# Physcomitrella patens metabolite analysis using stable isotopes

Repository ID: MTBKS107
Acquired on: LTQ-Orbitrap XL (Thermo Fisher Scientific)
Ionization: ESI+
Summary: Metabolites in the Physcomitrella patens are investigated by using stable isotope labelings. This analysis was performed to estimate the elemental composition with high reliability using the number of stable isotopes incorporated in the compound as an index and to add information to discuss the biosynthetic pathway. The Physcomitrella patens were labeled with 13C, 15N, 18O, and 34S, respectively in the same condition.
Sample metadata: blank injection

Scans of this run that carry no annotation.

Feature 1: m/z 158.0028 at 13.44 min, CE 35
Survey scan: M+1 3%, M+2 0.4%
{"peak_list": [[107.0553, 31], [117.0500, 100]]}

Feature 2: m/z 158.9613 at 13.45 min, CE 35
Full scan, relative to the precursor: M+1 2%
{"peak_list": [[97.0465, 100], [100.9957, 3], [107.0594, 15], [114.9572, 18], [117.0794, 53], [118.0082, 8], [128.9681, 7]]}

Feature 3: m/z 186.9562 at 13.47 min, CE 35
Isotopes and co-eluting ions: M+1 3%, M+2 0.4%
{"peak_list": [[97.0453, 16], [115.0851, 28], [125.0281, 27], [129.0193, 9], [141.0526, 2], [142.9506, 23], [145.9886, 100], [163.9764, 9]]}

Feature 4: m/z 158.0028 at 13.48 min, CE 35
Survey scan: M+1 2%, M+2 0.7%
{"peak_list": [[107.0686, 29], [117.0377, 100]]}

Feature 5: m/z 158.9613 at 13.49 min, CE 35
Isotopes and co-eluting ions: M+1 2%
{"peak_list": [[97.0380, 100], [101.0672, 2], [107.0603, 18], [114.9178, 20], [117.0612, 62], [118.0060, 9], [129.0282, 8]]}

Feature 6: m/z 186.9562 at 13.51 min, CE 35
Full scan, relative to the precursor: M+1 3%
{"peak_list": [[97.0486, 16], [115.0251, 30], [125.0107, 25], [128.9889, 9], [140.9662, 2], [142.9786, 25], [145.9796, 100], [163.8776, 10]]}

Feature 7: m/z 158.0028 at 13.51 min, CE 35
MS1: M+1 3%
{"peak_list": [[107.0329, 31], [117.0352, 100]]}

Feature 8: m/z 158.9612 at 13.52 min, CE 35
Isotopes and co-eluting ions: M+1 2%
{"peak_list": [[97.0519, 100], [101.0604, 3], [107.1314, 15], [115.0126, 18], [117.0170, 51], [118.0309, 9], [129.0345, 7]]}

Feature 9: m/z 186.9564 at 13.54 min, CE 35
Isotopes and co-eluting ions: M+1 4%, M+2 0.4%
{"peak_list": [[97.0690, 17], [115.0272, 29], [125.0336, 25], [129.0902, 9], [143.0229, 22], [145.9624, 100], [163.9000, 10]]}

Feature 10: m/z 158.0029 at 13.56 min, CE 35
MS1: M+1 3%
{"peak_list": [[107.0056, 30], [117.0256, 100]]}

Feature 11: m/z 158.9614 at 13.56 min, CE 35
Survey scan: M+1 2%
{"peak_list": [[97.0517, 100], [107.0184, 16], [115.1008, 17], [117.0466, 53], [118.0766, 7], [129.0187, 7]]}

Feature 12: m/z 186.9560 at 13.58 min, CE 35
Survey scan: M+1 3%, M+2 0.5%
{"peak_list": [[97.0681, 17], [115.1328, 29], [124.9832, 24], [129.0884, 9], [141.0337, 2], [142.8818, 23], [145.9443, 100], [163.9747, 9]]}

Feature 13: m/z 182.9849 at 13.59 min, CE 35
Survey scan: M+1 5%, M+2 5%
{"peak_list": [[139.1231, 3], [141.9971, 100]]}

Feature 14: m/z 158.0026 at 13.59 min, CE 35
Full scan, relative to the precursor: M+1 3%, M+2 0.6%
{"peak_list": [[107.0472, 30], [117.0466, 100]]}

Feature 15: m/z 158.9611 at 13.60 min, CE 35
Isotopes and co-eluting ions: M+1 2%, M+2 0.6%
{"peak_list": [[97.0335, 100], [101.0528, 3], [107.0724, 17], [114.9607, 20], [117.0573, 58], [118.0268, 9], [128.9798, 8]]}

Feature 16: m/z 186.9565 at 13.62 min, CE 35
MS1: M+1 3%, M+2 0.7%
{"peak_list": [[97.0563, 17], [114.9996, 30], [124.9976, 24], [129.0326, 10], [142.8890, 25], [145.9376, 100], [163.9480, 9]]}

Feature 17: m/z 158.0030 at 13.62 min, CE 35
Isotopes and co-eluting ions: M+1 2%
{"peak_list": [[107.0555, 31], [117.0157, 100]]}

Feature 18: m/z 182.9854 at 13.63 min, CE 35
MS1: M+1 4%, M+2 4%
{"peak_list": [[139.0744, 2], [142.0476, 100]]}

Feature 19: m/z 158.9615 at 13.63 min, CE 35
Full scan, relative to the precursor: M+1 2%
{"peak_list": [[97.0430, 100], [101.0274, 3], [107.0731, 17], [114.9762, 21], [117.0280, 55], [118.0294, 10], [129.0404, 7]]}

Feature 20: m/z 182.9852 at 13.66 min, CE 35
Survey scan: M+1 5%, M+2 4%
{"peak_list": [[139.0515, 3], [142.1222, 100]]}

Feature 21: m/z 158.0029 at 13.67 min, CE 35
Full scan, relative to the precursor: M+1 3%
{"peak_list": [[107.0449, 30], [117.0581, 100]]}

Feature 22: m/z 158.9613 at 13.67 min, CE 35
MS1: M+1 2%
{"peak_list": [[97.0708, 100], [100.9541, 3], [107.0567, 15], [114.9696, 19], [117.0590, 53], [118.0390, 8], [128.9664, 7]]}

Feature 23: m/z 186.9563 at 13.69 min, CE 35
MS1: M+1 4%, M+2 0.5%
{"peak_list": [[97.0619, 17], [114.9899, 29], [125.0142, 24], [129.0117, 8], [143.0267, 21], [145.9827, 100], [163.9669, 9]]}

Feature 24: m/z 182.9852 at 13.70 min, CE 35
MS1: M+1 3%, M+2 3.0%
{"peak_list": [[139.0590, 3], [142.0016, 100]]}

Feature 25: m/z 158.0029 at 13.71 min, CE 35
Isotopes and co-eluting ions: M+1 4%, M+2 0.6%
{"peak_list": [[107.0588, 31], [116.9702, 100]]}

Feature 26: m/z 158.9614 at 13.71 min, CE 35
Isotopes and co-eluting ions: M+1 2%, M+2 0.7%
{"peak_list": [[97.0661, 100], [101.0687, 3], [107.0328, 13], [115.0523, 17], [116.9955, 51], [118.0592, 8], [129.0061, 7]]}

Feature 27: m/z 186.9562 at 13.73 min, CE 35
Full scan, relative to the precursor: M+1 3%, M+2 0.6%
{"peak_list": [[97.0471, 16], [115.0104, 29], [125.0227, 25], [128.9983, 9], [143.0232, 21], [145.9815, 100], [163.8820, 9]]}

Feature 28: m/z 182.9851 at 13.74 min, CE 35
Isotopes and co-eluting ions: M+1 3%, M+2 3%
{"peak_list": [[139.0484, 2], [142.0978, 100]]}

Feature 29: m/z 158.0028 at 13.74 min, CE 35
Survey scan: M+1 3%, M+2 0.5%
{"peak_list": [[107.0513, 30], [117.0294, 100]]}

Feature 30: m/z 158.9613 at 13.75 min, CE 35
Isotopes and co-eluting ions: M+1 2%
{"peak_list": [[97.0471, 100], [101.0906, 3], [107.0457, 15], [115.0443, 18], [117.0213, 53], [118.0230, 9], [129.0278, 8]]}

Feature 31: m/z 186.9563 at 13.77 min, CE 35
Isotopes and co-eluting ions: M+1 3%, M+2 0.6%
{"peak_list": [[97.0546, 18], [115.0304, 29], [125.0279, 24], [129.0100, 9], [136.0018, 2], [143.0189, 21], [146.0012, 100], [163.9824, 9]]}

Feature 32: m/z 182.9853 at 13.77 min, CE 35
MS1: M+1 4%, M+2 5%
{"peak_list": [[139.1362, 3], [141.9888, 100]]}

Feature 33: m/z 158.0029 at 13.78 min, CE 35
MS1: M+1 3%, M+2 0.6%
{"peak_list": [[107.0332, 30], [117.0520, 100]]}

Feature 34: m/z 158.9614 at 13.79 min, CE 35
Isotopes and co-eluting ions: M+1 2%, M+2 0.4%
{"peak_list": [[97.0445, 100], [101.0593, 3], [107.0705, 18], [115.0519, 18], [117.0614, 61], [118.0337, 8], [129.0097, 7]]}

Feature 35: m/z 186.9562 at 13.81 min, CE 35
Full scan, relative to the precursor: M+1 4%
{"peak_list": [[97.0169, 17], [115.0085, 32], [124.9961, 26], [129.0582, 9], [142.9215, 25], [145.9952, 100], [163.9042, 9]]}

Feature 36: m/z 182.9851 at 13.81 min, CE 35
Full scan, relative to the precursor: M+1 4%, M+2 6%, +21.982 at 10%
{"peak_list": [[139.0273, 3], [142.0003, 100]]}

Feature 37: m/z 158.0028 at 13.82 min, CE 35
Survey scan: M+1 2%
{"peak_list": [[107.0651, 31], [117.0716, 100]]}

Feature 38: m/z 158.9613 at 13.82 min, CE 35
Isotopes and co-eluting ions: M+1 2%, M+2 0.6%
{"peak_list": [[97.0517, 100], [100.9572, 3], [107.0929, 15], [115.0322, 19], [117.0479, 51], [118.0430, 9], [129.0604, 9]]}

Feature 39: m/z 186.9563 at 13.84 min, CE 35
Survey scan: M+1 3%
{"peak_list": [[97.0508, 17], [115.0001, 30], [125.0275, 25], [128.9747, 9], [142.1745, 2], [143.0443, 22], [145.9903, 100], [163.8994, 9]]}

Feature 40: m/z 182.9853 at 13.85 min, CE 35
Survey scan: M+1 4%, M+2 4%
{"peak_list": [[138.9702, 3], [141.9461, 100]]}

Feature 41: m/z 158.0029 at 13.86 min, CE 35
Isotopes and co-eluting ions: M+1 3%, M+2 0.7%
{"peak_list": [[107.0629, 32], [116.9956, 100]]}

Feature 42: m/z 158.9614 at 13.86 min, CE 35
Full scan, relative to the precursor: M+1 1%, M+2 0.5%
{"peak_list": [[97.0356, 100], [101.0315, 3], [107.0958, 12], [114.9924, 19], [117.0286, 40], [118.0400, 10], [129.0115, 7]]}

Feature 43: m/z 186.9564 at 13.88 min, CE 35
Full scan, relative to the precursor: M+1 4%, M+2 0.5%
{"peak_list": [[97.0558, 15], [115.0286, 31], [124.9932, 25], [129.0403, 8], [142.1398, 2], [142.9974, 21], [146.0123, 100], [163.9803, 9]]}

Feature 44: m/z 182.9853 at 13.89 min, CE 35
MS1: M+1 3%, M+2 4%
{"peak_list": [[139.0402, 3], [142.0293, 100]]}

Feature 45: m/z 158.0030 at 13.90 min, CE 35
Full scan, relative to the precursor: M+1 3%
{"peak_list": [[107.0596, 30], [117.0334, 100]]}

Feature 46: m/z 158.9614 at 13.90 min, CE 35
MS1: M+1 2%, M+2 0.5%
{"peak_list": [[97.0693, 100], [101.0290, 3], [107.0440, 14], [114.9548, 20], [117.0585, 46], [118.0378, 9], [129.0687, 8]]}

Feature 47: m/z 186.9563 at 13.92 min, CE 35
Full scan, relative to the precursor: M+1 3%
{"peak_list": [[97.0625, 16], [115.0971, 29], [125.0214, 23], [129.0105, 9], [135.9996, 2], [142.1701, 2], [143.0217, 22], [145.9830, 100], [163.8933, 9]]}

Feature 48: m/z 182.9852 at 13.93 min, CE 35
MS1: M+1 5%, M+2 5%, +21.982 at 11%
{"peak_list": [[139.1044, 3], [142.0017, 100]]}

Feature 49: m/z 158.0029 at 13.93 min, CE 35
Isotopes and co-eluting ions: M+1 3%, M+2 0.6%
{"peak_list": [[107.0313, 30], [117.0252, 100]]}

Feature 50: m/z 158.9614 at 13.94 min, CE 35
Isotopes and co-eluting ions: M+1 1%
{"peak_list": [[97.0533, 100], [101.0503, 3], [107.0411, 18], [115.0128, 17], [117.0821, 57], [118.0271, 8], [128.9270, 7]]}

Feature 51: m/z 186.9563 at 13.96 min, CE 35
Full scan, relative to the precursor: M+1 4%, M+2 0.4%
{"peak_list": [[97.0975, 15], [115.0014, 29], [125.0353, 24], [129.0684, 8], [135.9738, 2], [143.0359, 21], [145.9507, 100], [163.9401, 9]]}

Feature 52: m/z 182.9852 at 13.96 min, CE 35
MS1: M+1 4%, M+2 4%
{"peak_list": [[139.0152, 4], [141.9731, 100]]}

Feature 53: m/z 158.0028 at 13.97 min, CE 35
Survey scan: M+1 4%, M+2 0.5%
{"peak_list": [[107.0152, 31], [117.0642, 100]]}

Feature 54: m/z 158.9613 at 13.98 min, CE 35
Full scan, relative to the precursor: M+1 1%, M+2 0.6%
{"peak_list": [[97.0006, 100], [101.0901, 2], [107.0464, 12], [114.9816, 18], [117.0491, 43], [117.9843, 9], [128.9774, 7]]}

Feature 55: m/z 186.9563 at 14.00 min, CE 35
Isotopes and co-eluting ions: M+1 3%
{"peak_list": [[97.0670, 17], [115.0101, 31], [124.9957, 26], [129.0684, 9], [142.1124, 2], [143.0578, 21], [145.9484, 100], [163.9225, 10]]}

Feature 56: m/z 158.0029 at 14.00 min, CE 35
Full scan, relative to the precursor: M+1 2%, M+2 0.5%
{"peak_list": [[107.1643, 31], [117.0329, 100]]}

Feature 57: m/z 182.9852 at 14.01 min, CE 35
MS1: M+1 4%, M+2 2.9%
{"peak_list": [[139.1235, 3], [141.9865, 100]]}

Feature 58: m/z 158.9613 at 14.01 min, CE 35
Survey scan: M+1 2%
{"peak_list": [[97.0673, 100], [101.1355, 2], [107.0831, 16], [115.0294, 17], [117.0210, 56], [118.0337, 8], [128.9824, 7]]}

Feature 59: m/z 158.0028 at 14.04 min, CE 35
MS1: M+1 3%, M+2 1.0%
{"peak_list": [[107.0487, 30], [117.0425, 100]]}

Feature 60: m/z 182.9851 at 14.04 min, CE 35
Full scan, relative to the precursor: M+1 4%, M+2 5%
{"peak_list": [[139.0121, 4], [142.0149, 100]]}

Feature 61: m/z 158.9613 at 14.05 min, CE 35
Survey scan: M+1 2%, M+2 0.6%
{"peak_list": [[97.0275, 100], [101.0905, 3], [107.0518, 14], [114.9521, 19], [117.0367, 46], [118.0174, 9], [128.9788, 8]]}

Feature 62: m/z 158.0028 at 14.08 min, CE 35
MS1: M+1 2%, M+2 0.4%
{"peak_list": [[107.1335, 31], [117.0688, 100]]}

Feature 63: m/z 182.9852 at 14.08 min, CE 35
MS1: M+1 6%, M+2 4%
{"peak_list": [[139.0367, 3], [141.9957, 100]]}

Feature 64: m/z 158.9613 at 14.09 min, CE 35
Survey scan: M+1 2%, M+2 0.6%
{"peak_list": [[97.0537, 100], [101.0355, 3], [107.0353, 18], [114.9490, 20], [117.0658, 55], [118.0145, 9], [128.9699, 8]]}

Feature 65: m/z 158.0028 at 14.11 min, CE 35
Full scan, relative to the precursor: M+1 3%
{"peak_list": [[107.0715, 30], [117.0490, 100]]}

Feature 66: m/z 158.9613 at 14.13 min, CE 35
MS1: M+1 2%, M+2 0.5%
{"peak_list": [[97.0388, 100], [101.1138, 3], [107.1313, 19], [115.0206, 17], [117.0453, 65], [118.0445, 8], [128.9828, 7]]}

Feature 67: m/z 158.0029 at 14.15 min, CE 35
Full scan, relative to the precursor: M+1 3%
{"peak_list": [[106.9892, 31], [117.0544, 100]]}

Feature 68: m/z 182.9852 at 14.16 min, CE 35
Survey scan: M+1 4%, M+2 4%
{"peak_list": [[138.8996, 4], [141.9638, 100]]}

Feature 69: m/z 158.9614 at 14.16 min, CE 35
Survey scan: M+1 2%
{"peak_list": [[97.0821, 100], [101.0656, 3], [107.0219, 16], [114.9505, 20], [117.0378, 54], [118.0905, 8], [128.9874, 7]]}

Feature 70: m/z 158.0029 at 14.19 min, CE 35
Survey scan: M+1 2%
{"peak_list": [[107.0517, 32], [117.0403, 100]]}

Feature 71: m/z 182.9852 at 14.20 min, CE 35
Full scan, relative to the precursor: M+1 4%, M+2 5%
{"peak_list": [[139.0016, 3], [141.9919, 100]]}

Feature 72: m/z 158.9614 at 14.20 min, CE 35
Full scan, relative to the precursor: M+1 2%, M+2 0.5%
{"peak_list": [[97.0527, 100], [101.1338, 3], [107.0557, 19], [115.0165, 18], [117.0277, 62], [118.0176, 8], [129.1068, 7]]}

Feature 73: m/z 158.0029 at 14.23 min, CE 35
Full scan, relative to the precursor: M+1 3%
{"peak_list": [[107.0669, 31], [117.0259, 100]]}

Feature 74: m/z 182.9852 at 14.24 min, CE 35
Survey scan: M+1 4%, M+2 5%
{"peak_list": [[139.0098, 3], [141.9940, 100], [159.7475, 2]]}
